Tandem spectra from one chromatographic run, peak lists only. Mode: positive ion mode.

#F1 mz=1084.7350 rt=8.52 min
115.112 16
173.147 20
231.214 17
289.254 17
307.254 16
365.144 19
472.340 17
1079.822 34
1080.820 100
1081.830 38

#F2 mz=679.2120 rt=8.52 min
283.260 5
284.262 2
337.103 61
338.106 14
339.112 2
365.134 100
366.137 21
367.137 6
676.605 2
677.495 2

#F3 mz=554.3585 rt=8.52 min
173.151 21
185.132 23
272.194 22
542.389 37
542.889 37
543.388 27
550.903 71
551.403 100
551.907 71
552.408 28

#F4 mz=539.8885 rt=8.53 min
115.109 42
117.089 66
173.151 100
174.153 36
214.154 62
231.193 66
269.717 69
272.196 40
298.733 42
349.256 40

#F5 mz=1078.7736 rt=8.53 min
115.109 65
117.094 70
118.094 68
129.988 57
173.151 95
174.156 57
176.132 68
231.195 100
289.235 81
365.132 62

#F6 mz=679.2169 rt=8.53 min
283.263 7
337.103 48
338.104 16
365.133 100
366.138 25
367.139 8
676.607 5
677.595 2

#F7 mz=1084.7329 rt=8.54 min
184.884 24
213.054 26
233.171 28
249.206 30
289.237 25
447.287 25
778.633 29
1079.822 100
1080.830 99
1081.821 42

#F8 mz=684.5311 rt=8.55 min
177.110 30
337.103 75
338.105 31
365.133 59
366.137 100
367.141 25
667.542 74
669.534 24
681.556 25
682.552 34

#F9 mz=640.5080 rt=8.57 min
281.156 18
309.278 25
325.199 30
359.264 19
365.144 30
385.364 20
623.506 100
624.508 30
625.509 19
637.541 23

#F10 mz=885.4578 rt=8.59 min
111.047 29
177.090 100
341.269 76
399.174 43
417.838 29
545.225 29
563.347 54
599.279 39
623.277 32
881.566 33

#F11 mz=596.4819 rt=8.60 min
133.083 20
221.136 19
253.179 13
327.194 22
337.112 13
365.134 27
385.360 28
491.438 20
579.479 100
580.485 49

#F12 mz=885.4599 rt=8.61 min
105.031 82
337.101 71
341.259 87
545.227 79
599.289 82
745.351 97
763.460 84
881.533 100
882.534 89
883.609 89

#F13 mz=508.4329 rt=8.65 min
133.084 23
149.092 14
239.145 32
337.104 12
338.102 16
341.341 19
447.409 13
491.427 100
492.434 11
493.438 11

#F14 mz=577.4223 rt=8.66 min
115.108 15
117.090 15
173.152 25
261.104 18
337.102 32
365.137 19
568.928 100
569.431 43
569.933 47
571.410 29

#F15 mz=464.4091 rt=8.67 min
127.150 10
133.081 10
177.108 12
195.094 10
195.117 31
211.241 10
307.857 10
337.104 13
447.404 100
448.407 27

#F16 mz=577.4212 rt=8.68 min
115.110 15
117.088 18
173.152 46
231.195 17
269.718 16
568.933 100
569.434 71
569.935 23
571.414 31
571.909 20

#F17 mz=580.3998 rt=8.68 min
115.110 26
173.151 34
568.933 55
569.435 53
569.933 25
571.410 45
571.909 21
577.447 89
577.948 100
578.449 64

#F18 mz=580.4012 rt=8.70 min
173.151 45
174.154 16
231.194 16
568.933 43
569.431 60
569.934 32
571.410 47
577.445 100
577.947 100
578.451 49

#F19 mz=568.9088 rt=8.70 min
115.109 43
173.151 100
214.153 37
231.195 51
233.172 30
269.719 49
270.221 23
298.741 21
327.758 36
405.318 22

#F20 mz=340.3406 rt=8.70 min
105.033 52
116.119 6
131.080 6
161.092 7
163.073 100
187.140 6
195.169 6
303.256 6
321.106 6
338.105 94

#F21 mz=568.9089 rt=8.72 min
115.110 31
173.151 100
214.154 28
231.193 32
233.174 45
243.176 29
269.718 41
298.738 48
301.218 33
313.228 25

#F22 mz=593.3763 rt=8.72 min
229.166 49
279.153 70
280.123 51
337.101 75
365.137 68
590.437 60
590.889 100
591.382 87
591.450 98
591.489 62

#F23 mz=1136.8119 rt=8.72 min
173.152 83
251.197 91
263.210 91
281.113 87
289.247 83
309.224 96
515.941 87
566.287 96
1128.916 100
1134.347 87

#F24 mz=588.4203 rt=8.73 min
111.040 16
115.107 17
129.053 15
173.151 15
195.133 16
201.112 32
231.202 19
283.262 34
313.234 100
365.140 13

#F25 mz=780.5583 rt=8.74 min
117.091 23
173.151 70
231.195 38
283.264 25
289.240 25
337.103 45
338.106 27
365.133 100
722.278 26
778.671 82

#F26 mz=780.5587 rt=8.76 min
115.110 68
117.090 33
227.127 31
255.232 51
283.263 39
286.195 27
365.133 100
543.375 26
773.071 33
778.675 82

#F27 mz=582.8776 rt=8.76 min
173.148 10
214.152 6
243.174 11
330.239 7
571.408 16
571.912 18
572.417 10
579.922 89
580.424 100
580.925 49

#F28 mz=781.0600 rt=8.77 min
115.108 19
117.089 37
173.149 30
175.128 28
255.230 50
283.259 18
337.103 21
365.130 100
366.133 24
778.683 30

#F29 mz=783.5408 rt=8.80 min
117.089 16
173.150 15
231.193 11
289.238 16
365.134 61
366.137 18
773.086 10
780.590 64
781.094 84
781.600 100

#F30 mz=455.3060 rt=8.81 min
105.068 5
125.061 17
129.008 5
141.112 9
149.028 5
175.014 100
176.016 11
193.019 9
224.212 5
273.926 5

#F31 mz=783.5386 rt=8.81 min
115.111 24
117.090 16
173.152 40
337.099 18
365.134 64
366.137 16
780.592 94
780.685 16
781.094 100
781.591 57

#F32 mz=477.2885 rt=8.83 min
133.101 39
137.133 44
159.969 53
226.947 41
337.148 100
338.103 61
338.151 54
435.366 49
475.366 39
475.394 46

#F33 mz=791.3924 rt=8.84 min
149.062 5
309.274 10
337.052 5
337.103 100
338.106 26
365.129 6
477.307 6
478.370 5
789.605 9
789.698 11

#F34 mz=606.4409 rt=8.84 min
261.107 30
265.138 28
365.134 100
366.136 31
597.957 55
598.459 48
598.960 38
600.431 40
604.465 23
604.536 31

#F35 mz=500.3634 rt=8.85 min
135.112 5
157.002 5
175.013 100
176.017 15
193.029 7
260.225 5
315.169 55
316.166 8
455.325 32
456.323 6

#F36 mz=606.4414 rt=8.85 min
117.088 22
173.151 56
255.235 27
261.105 33
365.132 100
366.141 38
597.949 67
598.464 85
598.958 26
600.427 31

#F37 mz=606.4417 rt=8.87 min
115.111 24
173.152 33
269.718 32
365.131 35
366.138 29
597.954 74
598.456 100
598.955 39
600.428 30
600.929 23

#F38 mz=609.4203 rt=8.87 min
115.110 10
173.151 13
231.194 10
423.359 34
424.362 13
597.951 29
598.451 25
606.465 100
606.967 69
607.468 27

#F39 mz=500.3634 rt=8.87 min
95.048 6
153.088 6
175.013 100
176.019 10
193.023 6
315.171 36
365.130 9
455.325 25
456.331 8
457.329 5

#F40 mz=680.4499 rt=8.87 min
327.076 6
337.102 43
338.105 12
365.133 100
366.137 20
367.140 5
383.138 8
439.197 7
663.453 16
664.454 9

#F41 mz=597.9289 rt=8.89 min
115.110 67
141.112 89
173.150 100
175.134 49
231.194 51
243.171 44
269.714 70
298.740 88
327.756 54
347.277 42

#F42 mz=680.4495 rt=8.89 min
327.076 9
337.102 56
338.106 9
365.134 100
366.135 27
383.139 16
439.200 17
495.263 9
663.453 22
664.458 13

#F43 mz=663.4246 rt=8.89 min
251.047 21
269.241 18
327.074 100
328.081 19
365.134 24
383.136 72
439.197 42
607.387 40
608.391 24
661.403 20

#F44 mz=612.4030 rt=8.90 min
173.150 10
309.276 8
423.359 8
600.427 12
600.933 7
601.431 6
608.944 69
609.445 100
609.948 37
610.450 22

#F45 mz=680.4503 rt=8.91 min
327.077 17
337.103 43
365.134 100
366.135 22
383.138 33
439.201 29
440.204 11
495.264 16
663.451 55
664.456 26

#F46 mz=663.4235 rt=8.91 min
173.150 16
251.047 17
309.274 15
327.075 100
328.081 21
383.141 88
384.140 30
439.201 48
607.389 60
661.503 13

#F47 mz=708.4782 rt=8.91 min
327.079 3
365.134 100
366.137 18
367.137 4
383.139 9
439.201 8
495.267 6
663.449 11
664.458 4
665.461 2

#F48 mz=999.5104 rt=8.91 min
175.141 3
227.133 2
265.084 2
326.990 3
337.103 100
338.106 26
339.103 3
685.436 19
686.435 16
687.433 3

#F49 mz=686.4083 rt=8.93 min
261.709 47
281.248 61
331.894 47
337.106 49
601.473 63
665.458 88
666.467 100
682.571 63
684.508 59
684.637 58

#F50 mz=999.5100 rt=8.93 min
337.103 100
338.106 24
397.254 3
439.218 3
495.260 2
685.436 17
686.442 9

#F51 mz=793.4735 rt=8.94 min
105.066 9
130.099 8
291.215 10
337.104 100
338.106 48
339.103 9
477.311 9
682.360 9
791.557 13
791.691 9

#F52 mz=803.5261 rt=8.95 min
112.085 35
141.112 100
283.262 23
299.239 12
439.207 14
495.262 22
732.519 13
733.508 17
734.505 21
800.594 13

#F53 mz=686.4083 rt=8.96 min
157.117 34
227.121 43
290.720 42
309.274 54
323.283 41
364.221 34
440.199 38
665.461 100
666.460 59
683.475 35

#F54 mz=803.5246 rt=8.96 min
112.086 17
141.111 100
142.063 8
263.232 8
384.141 10
439.200 9
495.265 13
733.513 11
734.514 14
801.585 9

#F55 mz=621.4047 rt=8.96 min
167.110 35
243.182 35
289.232 65
309.276 49
343.213 36
365.128 68
446.317 39
601.463 39
619.415 100
619.529 84

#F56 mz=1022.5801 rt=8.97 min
365.134 100
366.135 17
439.200 19
495.262 32
496.266 8
551.326 11
663.451 40
664.458 14
665.457 7
685.436 17

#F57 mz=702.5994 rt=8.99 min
105.032 6
163.074 5
281.247 7
283.259 7
309.275 16
310.279 5
365.133 100
366.138 6
700.494 7
700.534 8

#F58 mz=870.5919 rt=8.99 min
115.111 11
173.152 25
177.114 10
231.194 18
233.165 14
255.226 22
429.285 13
867.651 100
868.158 77
868.663 51

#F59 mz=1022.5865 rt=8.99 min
365.134 100
366.135 7
439.201 13
440.205 6
495.264 34
496.267 14
663.452 17
664.452 12
665.459 5
685.435 9

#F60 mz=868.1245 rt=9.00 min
117.089 41
143.082 27
173.151 100
231.194 30
255.229 37
429.274 34
445.305 38
452.339 30
864.666 27
865.558 33

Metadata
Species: Homo sapiens
Acquired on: maXis
Study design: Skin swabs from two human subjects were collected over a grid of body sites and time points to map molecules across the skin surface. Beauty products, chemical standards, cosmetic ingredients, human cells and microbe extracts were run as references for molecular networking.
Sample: material: skin swab
Project: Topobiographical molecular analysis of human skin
